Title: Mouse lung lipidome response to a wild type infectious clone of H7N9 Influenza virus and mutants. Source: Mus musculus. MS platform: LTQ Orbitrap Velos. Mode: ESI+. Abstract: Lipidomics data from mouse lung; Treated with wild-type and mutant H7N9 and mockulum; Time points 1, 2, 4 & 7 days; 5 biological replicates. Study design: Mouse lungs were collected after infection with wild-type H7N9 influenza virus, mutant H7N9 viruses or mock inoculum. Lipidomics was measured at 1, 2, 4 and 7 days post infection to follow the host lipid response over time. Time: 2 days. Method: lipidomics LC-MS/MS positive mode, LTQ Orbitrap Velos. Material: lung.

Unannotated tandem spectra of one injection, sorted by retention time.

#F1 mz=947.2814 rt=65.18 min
883.9725 100
928.9938 57
667.7596 48
665.7482 46
930.0850 42
887.1128 36
901.9434 35
644.6924 32
915.7269 31
774.7417 30
815.7715 30
615.9827 29
662.6346 27
645.5201 27
785.8021 27
820.8070 26
650.6271 24
836.6901 22
604.6935 22
882.9805 21
899.0868 21
823.0823 21

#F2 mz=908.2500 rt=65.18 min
355.0687 100
359.0274 81
221.0835 79
149.0443 73
357.0665 56
299.0607 55
225.0420 54
341.0165 50
361.0248 44
356.0692 44
281.0501 42
285.0085 40
360.0278 40
239.0940 40
343.0152 28
429.0870 24
342.0171 23
300.0612 20
431.0861 20
301.0579 19
222.0839 19
167.0548 16

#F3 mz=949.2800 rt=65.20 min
930.9760 100
931.7744 60
838.6492 50
237.0312 49
913.4589 46
891.7483 39
864.6775 37
918.8029 34
887.2462 32
507.1859 28
831.9933 28
889.9318 28
709.4471 28
642.2783 26
701.8615 22
326.7684 22
888.9557 21
868.0944 19
542.5511 17
409.3730 17
667.5532 17
411.3276 16

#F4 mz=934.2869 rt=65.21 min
870.7832 100
888.8644 83
578.6631 83
632.6829 75
916.7316 66
429.0856 64
871.8522 59
915.8853 45
633.6147 41
577.3485 39
605.5355 35
606.5551 35
874.7988 34
593.2018 29
631.6545 28
875.8630 26
823.7557 21
355.1360 21
743.8829 20
651.5331 20
898.8063 20
281.0630 19

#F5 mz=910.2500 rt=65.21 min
357.0665 100
361.0244 90
221.0835 85
149.0442 82
359.0285 69
355.0684 61
356.0693 59
225.0421 54
343.0139 51
360.0269 49
239.0938 46
299.0605 45
301.0574 42
341.0169 40
223.0797 40
285.0082 37
283.0469 36
342.0174 34
281.0497 33
222.0840 32
358.0663 31
362.0239 30

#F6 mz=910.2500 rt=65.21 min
431.1129 100
432.0923 54
430.1160 53
357.0710 51
433.0870 41
429.1004 38
355.0581 33
343.0087 27
356.0780 24
358.0622 16
341.0177 15
359.0317 13
893.2032 13
342.0063 11
283.0127 11
281.0800 11
343.9863 8
269.0817 7
267.0671 7
505.2027 7
282.0436 6
344.9938 5

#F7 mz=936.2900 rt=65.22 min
917.9138 100
606.6133 60
918.7429 49
653.5266 48
655.5310 47
890.6741 35
847.9225 34
336.2642 28
633.5873 27
900.6827 24
430.9774 24
683.2904 23
306.7319 22
876.8251 22
573.4548 21
784.7385 20
670.6293 19
503.6904 18
899.8472 17
873.8351 16
877.5658 16
656.4280 16

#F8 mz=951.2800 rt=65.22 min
891.9840 100
805.6116 87
832.2205 82
838.8247 78
625.6898 74
317.1998 73
933.9669 71
919.6561 57
840.7279 55
867.7588 55
765.7336 47
834.8479 46
839.9552 42
545.5252 42
810.8933 40
340.9999 39
933.0764 38
767.4597 36
707.3986 36
907.7693 33
741.8080 31
906.0970 28

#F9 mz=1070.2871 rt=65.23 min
237.0451 100
238.0377 43
311.1404 16
355.1257 14
312.1252 9
371.1127 9
430.2215 8
459.1903 8
1039.4034 8
1053.2922 8
281.1077 7
608.4288 7
372.1233 7
429.1394 7
682.2173 7
503.1113 7
356.1008 6
385.2305 6
282.1016 6
756.4474 6
504.1668 6
1038.2529 5

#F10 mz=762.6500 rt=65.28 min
601.5944 100
465.4666 79
745.7153 77
463.4512 72
491.4752 46
573.5396 45
184.0690 36
727.6964 11
575.5884 10
663.5377 9
547.5363 6
545.5178 5
762.6451 4
519.5304 4
602.3324 4
629.6382 4
744.9559 4
517.4848 4
577.5834 4
746.5569 4
493.4753 4
621.6589 3

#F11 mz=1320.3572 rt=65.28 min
1303.2612 100
1303.9888 99
662.4323 80
982.2882 71
1289.1241 52
838.5134 51
1159.9342 42
1291.2271 40
1286.2960 38
618.6147 36
1259.8894 35
751.6946 34
489.3520 32
641.2670 29
770.8248 29
632.7847 28
1175.5123 28
1240.2155 27
1287.6201 26
1100.4492 26
1015.9442 25
1119.5613 22

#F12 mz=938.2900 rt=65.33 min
305.9080 100
920.6796 98
878.6171 95
919.8087 89
820.9105 41
655.6301 36
306.9860 34
877.7266 33
653.5181 26
654.4912 24
836.7778 22
901.5255 21
902.5864 20
879.8021 19
874.8420 19
639.4224 17
876.9939 16
681.5845 16
664.4796 15
907.9392 14
640.5018 14
756.7142 13

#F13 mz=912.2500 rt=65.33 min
357.0663 100
361.0250 86
149.0443 67
358.0667 58
221.0837 58
301.0575 53
362.0251 51
359.0611 51
343.0144 50
223.0799 48
363.0223 47
225.0421 46
356.0693 45
151.0410 41
360.0295 39
227.0383 36
287.0060 36
355.0692 35
283.0474 35
344.0153 33
222.0838 31
239.0940 31

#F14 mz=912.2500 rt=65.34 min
431.1156 100
433.1123 100
432.1110 96
357.0771 63
434.0951 41
359.0847 40
358.0583 39
430.1467 37
343.0408 33
356.0852 26
429.1455 25
355.1089 23
895.1165 22
344.0316 20
345.0366 20
435.0695 18
283.0487 16
629.5992 16
342.0405 15
893.9100 14
341.0275 12
360.0522 12

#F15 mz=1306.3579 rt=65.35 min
1289.3936 100
355.0232 44
1217.4877 30
918.5684 30
1246.9669 25
702.6119 24
1026.0818 22
429.4394 22
615.6151 22
1165.9750 19
1202.3010 17
684.7877 16
890.7126 16
857.9015 16
446.2724 15
630.7889 14
281.0385 14
883.8964 14
356.7466 13
513.5276 12
574.6160 12
898.8875 12

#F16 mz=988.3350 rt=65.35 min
971.0490 100
970.0925 98
928.8022 67
931.6123 55
932.9229 40
943.7231 40
837.7390 40
930.1300 37
925.9949 35
606.4832 34
886.7810 34
784.6050 31
617.6356 27
699.4432 27
953.2230 24
532.5352 24
731.6412 24
863.6429 24
621.5255 23
551.4775 22
957.0392 22
927.7939 22

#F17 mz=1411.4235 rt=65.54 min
1394.1718 100
1354.4994 86
1212.5819 73
736.6342 70
1352.5605 69
1044.9677 37

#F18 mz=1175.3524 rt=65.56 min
237.0784 100
238.0787 21
239.0751 13
223.0628 8
163.0597 6
311.0973 6
149.0446 3
225.0426 3
299.0606 2
281.0490 2
207.0306 1
181.0697 1
224.0614 1
207.0675 1
285.0075 1

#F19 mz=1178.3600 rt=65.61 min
237.0783 100
238.0788 34
239.0748 29
223.0628 7
163.0598 6
311.0966 6
240.0764 5
149.0444 4
312.0985 4
313.0945 3
224.0641 2
225.0445 2
225.0555 2
299.0609 2
221.0824 2
357.0692 2
285.0077 1
744.9911 1
281.0522 1
282.0515 1
165.0566 1
207.0296 1

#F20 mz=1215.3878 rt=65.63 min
1197.9683 100
1113.5546 53
1199.0715 44
769.6030 35
879.7230 31
1173.6257 29
620.3571 28
943.1477 28
553.5600 25
905.7827 23
1064.9780 22
838.9541 22
936.3918 22
1186.0493 22
1142.0685 21
633.7777 21
1127.4113 20
1008.2096 19
830.9502 18
967.9249 17
984.1719 16
1098.8838 15

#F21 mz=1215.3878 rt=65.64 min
1198.0146 100
1197.0438 73
1155.3907 67
997.9948 34
1152.4288 30
632.4119 26
953.0068 24
822.7993 24
1179.1838 23
1181.1848 22
879.5826 21
1185.4877 20
611.1835 20
987.2145 19
1011.6436 19
808.7834 19
1171.0631 18
1002.8757 16
1156.0183 15
943.1508 14
1135.4364 14
871.0574 14

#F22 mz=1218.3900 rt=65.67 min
1199.9265 100
1201.1484 82
1156.3253 69
1059.8068 51
1159.0032 50
1034.0952 48
606.9482 43
511.9320 34
1116.1034 32
1168.1599 31
591.3696 28
940.0032 28
826.6887 24
793.5480 24
355.1823 24
632.6671 23
1177.1927 22
846.8712 22
758.9760 21
811.5054 20
267.0207 18
1111.9800 17

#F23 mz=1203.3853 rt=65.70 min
1127.3823 100
1073.9547 54
1186.2273 36
803.5863 35
1169.2109 31
1144.1837 27
923.0709 24
708.5920 23
381.1674 23
1045.0160 22
661.6116 20
1173.1833 19
835.7006 18
1187.6218 18
599.6377 13
870.7406 11
389.6556 8

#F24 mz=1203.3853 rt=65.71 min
1126.1802 100
1154.3109 20
1088.9728 14
438.3805 12
729.5640 12
837.8253 10
574.6756 10
401.1734 9
620.6279 9
429.3273 8
904.4073 8
1083.8799 8
782.0201 8
563.6613 7
838.9082 7
1067.0389 7
996.6923 6
1114.8804 6
575.4238 6
961.8945 6
769.4357 6
556.2072 6

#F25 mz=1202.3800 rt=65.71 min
1125.3672 100
1121.1399 7
1184.9951 7
903.0045 7
837.7037 7
1170.2504 6
1184.0743 5
905.1919 4
870.1196 4
1139.8242 4
1183.2354 4
429.1869 3
1142.7191 3
1138.4695 3
954.2869 3
1144.0809 3
947.5493 3
755.0011 3
1159.0659 3
732.6256 3
1171.0513 3
799.0962 3

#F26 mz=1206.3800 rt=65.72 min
1189.1189 100
1145.9178 78
1076.8783 56
1161.9355 56
809.7970 53
1148.2244 51
773.8967 48
1050.9725 44
1188.1235 40
1024.9742 40
655.4982 39
318.2886 38
496.5759 36
961.2668 36
1102.3525 36
891.4506 35
1078.1827 33
293.2623 31
1129.3822 30
600.3729 30
782.7719 29
570.4232 27

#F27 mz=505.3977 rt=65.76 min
487.4394 100
460.3597 42
283.0645 30
417.0866 28
280.9280 26
488.3502 26
445.4166 16
431.3804 15
447.2550 14
469.4923 14
343.1808 13
281.9890 13
459.4257 11
496.8473 11
489.2178 10
441.9619 9
221.0450 7
222.0796 6
421.3647 6
337.2419 6
418.1114 6
295.1910 6

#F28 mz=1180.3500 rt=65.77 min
237.0782 100
239.0747 56
238.0787 44
240.0755 11
223.0633 7
163.0600 6
313.0951 4
241.0713 4
669.5237 4
149.0445 4
1058.6410 3
305.9152 3
942.2689 3
1128.3389 3
665.1488 3
604.9824 3
153.9686 3
493.2543 3
255.0255 3
132.0895 3
478.4015 3
230.9357 3

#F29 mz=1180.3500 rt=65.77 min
1131.3160 100
1130.5427 20
909.3042 3
1129.3199 2
907.3011 2
1132.1616 2
906.3712 2
908.3773 1

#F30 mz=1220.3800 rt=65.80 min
1203.2103 100
1202.2023 52
1032.7148 31
1160.0957 29
837.7579 28
838.8376 27
1176.4153 21
1158.0264 18
1132.3481 17
1104.3890 14
1174.3707 14
1205.0160 14
554.6976 13
516.2438 13
645.6459 13
929.7299 11
1062.2444 11
706.6511 11
1126.6215 10
672.3133 10
613.7750 10
1120.9465 9
